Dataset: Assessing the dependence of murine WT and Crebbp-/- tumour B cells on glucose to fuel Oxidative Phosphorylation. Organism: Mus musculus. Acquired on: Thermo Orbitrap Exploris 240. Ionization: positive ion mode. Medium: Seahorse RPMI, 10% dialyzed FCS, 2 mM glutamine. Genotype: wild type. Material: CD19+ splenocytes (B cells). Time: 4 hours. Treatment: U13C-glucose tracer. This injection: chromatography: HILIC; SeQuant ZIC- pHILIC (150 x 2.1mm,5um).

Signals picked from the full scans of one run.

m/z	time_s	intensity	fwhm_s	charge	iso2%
360.319	83	1.7e5	19	-	-
295.118	84	6.2e5	12	-	-
719.561	84	6.0e5	20	-	-
279.159	84	6.0e5	16	-	-
708.545	84	4.7e5	12	-	-
374.307	84	4.5e5	17	-	-
327.008	84	3.9e5	11	-	-
375.311	84	2.6e5	14	-	-
785.653	84	2.2e5	16	-	-
374.299	84	2.1e5	9	-	-
678.572	84	1.5e5	6	-	-
657.547	84	1.1e5	12	-	-
79.401	85	1.0e6	14	-	-
387.193	85	8.9e5	11	-	-
76.286	85	8.9e5	11	-	-
812.674	85	8.3e5	17	-	-
243.183	85	6.6e5	11	-	-
432.258	85	5.8e5	12	-	-
799.536	85	5.2e5	10	-	-
458.234	85	5.1e5	17	-	-
79.512	85	4.5e5	17	-	-
658.542	85	4.0e5	16	1	-
473.265	85	3.9e5	15	-	-
847.446	85	3.6e5	9	-	-
76.398	85	3.3e5	17	-	-
731.605	85	2.9e5	14	-	-
797.536	85	2.6e5	9	-	-
79.290	85	2.4e5	17	-	-
702.563	85	2.3e5	13	-	-
425.363	85	2.2e5	17	-	-
700.590	85	2.1e5	18	-	-
352.306	85	1.9e5	6	-	-
120.089	85	1.5e5	6	-	-
327.253	85	1.3e5	7	-	-
814.689	86	9.6e5	18	1	-
359.316	86	5.9e5	27	-	-
404.220	86	5.5e5	11	-	-
437.194	86	5.4e5	13	-	-
691.529	86	4.7e5	19	1	-
243.685	86	3.6e5	7	-	-
183.078	86	3.5e5	5	-	-
413.307	86	2.3e5	17	-	-
432.263	86	2.2e5	11	-	-
76.175	86	2.0e5	16	-	-
552.403	86	1.8e5	9	-	-
809.654	86	1.7e5	7	-	-
205.143	86	1.7e5	6	-	-
191.164	86	1.5e5	4	-	-
83.068	86	1.4e5	9	-	-
131.092	86	1.4e5	5	-	-
228.196	87	8.3e5	12	-	-
538.387	87	4.8e5	11	-	-
733.618	87	3.4e5	18	-	-
426.358	87	3.2e5	12	-	-
550.387	87	2.7e5	10	-	-
207.159	88	5.7e5	7	-	-
544.340	88	4.5e5	10	-	-
652.412	88	3.1e5	8	-	-
454.293	88	3.0e5	10	-	-
689.560	88	2.4e5	10	-	-
226.993	88	2.2e5	22	-	-
696.438	88	1.9e5	7	-	-
570.356	88	1.7e5	5	-	-
481.349	88	1.6e5	8	-	-
124.085	88	1.5e5	4	-	-
536.371	88	1.2e5	9	-	-
172.170	88	1.2e5	5	-	-
239.128	88	1.2e5	10	-	-
758.629	88	1.1e5	6	-	-
772.528	88	1.1e5	7	-	-
520.332	89	5.5e5	7	-	-
564.359	89	5.2e5	9	-	-
608.386	89	4.4e5	7	-	-
428.374	89	4.1e5	11	-	-
336.181	89	1.9e5	29	-	-
362.759	89	1.5e5	10	-	-
163.133	90	9.7e5	7	-	-
476.307	90	6.9e5	8	1	-
244.191	90	6.3e5	6	-	-
226.180	90	5.4e5	6	-	-
158.154	90	4.0e5	10	-	-
508.376	90	3.7e5	11	-	-
438.298	90	2.3e5	9	-	-
227.164	90	2.1e5	9	-	-
167.107	90	2.0e5	16	-	-
163.075	90	1.7e5	15	-	-
180.159	90	1.6e5	5	-	-
539.391	90	1.6e5	9	-	-
251.185	90	1.5e5	6	-	-
546.354	91	9.1e5	12	1	-
480.345	91	4.4e5	9	-	-
519.325	91	2.3e5	9	-	-
131.093	91	2.0e5	7	-	-
176.126	91	1.5e5	8	-	-
388.254	92	1.1e6	6	1	-
179.128	92	8.6e5	5	-	-
432.280	92	8.2e5	6	1	-
371.327	92	7.0e5	7	1	-
398.327	92	5.6e5	9	1	-
494.324	92	3.0e5	9	-	-
